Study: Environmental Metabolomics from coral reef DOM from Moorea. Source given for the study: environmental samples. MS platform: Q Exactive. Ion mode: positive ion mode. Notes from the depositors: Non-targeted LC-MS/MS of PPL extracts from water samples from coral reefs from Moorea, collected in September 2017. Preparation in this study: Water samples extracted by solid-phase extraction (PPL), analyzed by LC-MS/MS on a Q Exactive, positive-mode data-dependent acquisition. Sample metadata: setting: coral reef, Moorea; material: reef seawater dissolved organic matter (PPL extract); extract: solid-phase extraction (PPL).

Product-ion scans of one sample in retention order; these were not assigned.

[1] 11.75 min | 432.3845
81.0700  8; 91.0543  7; 93.0701  100; 105.0700  8; 110.0967  18; 133.1014  80; 150.1282  11; 151.1120  62; 168.1387  30; 282.2792  13

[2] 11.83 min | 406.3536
85.1014  5; 87.0442  8; 89.0599  5; 103.0393  4; 103.0755  4; 107.0705  6; 117.0548  100; 119.0704  5; 179.0917  19; 406.3480  11

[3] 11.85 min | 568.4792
83.0857  4; 85.1014  20; 87.0444  3; 89.0599  100; 97.1015  6; 133.0861  49; 177.1122  15; 327.2024  7; 357.3389  4; 551.4498  7

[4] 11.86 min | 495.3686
157.0862  23; 303.2682  61; 361.2733  33; 363.2897  100; 367.3000  23; 385.3107  35; 399.3265  40; 427.3209  29; 445.3321  37; 477.3579  32

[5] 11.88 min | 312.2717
76.0219  56; 83.0855  6; 88.0218  97; 92.9612  3; 200.1470  98; 312.2692  100

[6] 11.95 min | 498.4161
81.0700  54; 93.0700  56; 95.0856  42; 109.1013  64; 123.1170  44; 133.1013  100; 151.1119  75; 245.2263  46; 263.2369  48; 481.3894  65

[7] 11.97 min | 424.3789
89.0596  5; 109.1012  8; 137.0962  3; 154.1228  71; 186.1491  100

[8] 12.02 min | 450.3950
95.0855  3; 109.1014  10; 137.0967  3; 154.1229  63; 186.1492  100; 418.3672  2

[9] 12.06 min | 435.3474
81.0701  48; 95.0856  76; 107.0855  39; 109.1014  41; 133.1013  28; 301.2890  39; 305.2834  31; 325.2881  42; 399.3259  100; 417.3367  34

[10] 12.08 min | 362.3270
75.0443  2; 85.1009  1; 88.0759  4; 90.9766  1; 102.0914  8; 120.1020  20; 132.1018  2; 318.3009  1; 344.2950  1; 362.3272  100

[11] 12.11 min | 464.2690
76.0219  13; 83.0858  5; 88.0216  40; 90.9767  7; 196.1691  8; 200.1471  100; 232.1168  8; 312.2711  10; 344.2443  33

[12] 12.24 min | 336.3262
81.0701  93; 83.0857  54; 95.0856  100; 97.1013  50; 109.1013  61; 121.1012  31; 123.1169  37; 135.1170  32; 301.2889  58; 319.2993  78

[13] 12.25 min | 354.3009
81.0700  15; 95.0856  14; 103.0754  52; 148.1125  6; 166.1229  27; 168.1750  17; 182.1904  85; 198.1489  100; 212.1652  19; 322.2537  7

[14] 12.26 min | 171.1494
83.0857  13; 89.0711  71; 100.1120  3; 171.1494  100

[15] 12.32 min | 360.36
91.0543  33; 108.0117  2; 119.0856  1; 234.1528  9; 268.3000  23; 343.2859  2; 360.3627  100

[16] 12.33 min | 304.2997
80.0497  13; 91.0543  7; 212.2374  5; 304.2997  100

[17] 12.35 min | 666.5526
90.9766  21; 118.8426  4; 145.1226  100; 158.9644  17; 178.0332  5; 180.0085  4; 199.1893  4; 226.9519  34; 362.3263  6; 640.8017  5

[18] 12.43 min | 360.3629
91.0543  35; 268.2999  20; 360.3629  100

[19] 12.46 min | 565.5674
281.2952  29; 282.2791  100; 299.3055  22; 309.3264  32; 310.3104  95; 327.3372  22; 565.5668  15

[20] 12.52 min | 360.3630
91.0543  43; 268.2999  25; 360.3629  100

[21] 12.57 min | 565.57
281.2952  27; 282.2792  100; 299.3053  18; 309.3264  27; 310.3104  95; 327.3374  17; 565.5642  11

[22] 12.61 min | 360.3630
91.0544  39; 268.3000  24; 360.3630  100

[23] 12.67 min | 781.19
91.0575  14; 93.0545  4; 287.0073  10; 300.0612  6; 301.0595  10; 302.0611  4; 357.0678  5; 358.0699  4; 361.0276  5; 781.1887  100

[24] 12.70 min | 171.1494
83.0858  11; 89.0711  71; 100.1121  3; 171.1494  100

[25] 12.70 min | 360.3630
91.0544  37; 268.3000  21; 360.3631  100

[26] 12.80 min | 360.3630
91.0544  34; 268.3000  23; 360.3631  100

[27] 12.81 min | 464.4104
84.0810  6; 112.0758  95; 126.0915  17; 144.1021  100

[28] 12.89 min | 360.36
91.0544  38; 268.2999  23; 360.3629  100

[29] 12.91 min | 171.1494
83.0858  11; 89.0711  63; 171.1493  100

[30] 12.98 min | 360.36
91.0543  33; 268.2999  22; 360.3629  100

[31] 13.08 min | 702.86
89.0599  5; 90.9767  26; 133.0860  2; 158.9643  32; 216.9233  2; 226.9518  100; 294.9395  5; 362.9272  30; 430.9143  5

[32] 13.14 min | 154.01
84.9599  100; 89.0021  30; 90.0009  71; 99.0061  33; 101.0113  63; 102.9704  29; 112.9668  93; 113.9638  27; 130.9776  44; 130.9891  23

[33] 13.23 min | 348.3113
84.9596  2; 88.0758  5; 107.1268  2; 118.0864  40; 144.1019  5; 162.1131  18; 283.8726  3; 312.2357  2; 330.3035  3; 348.3109  100
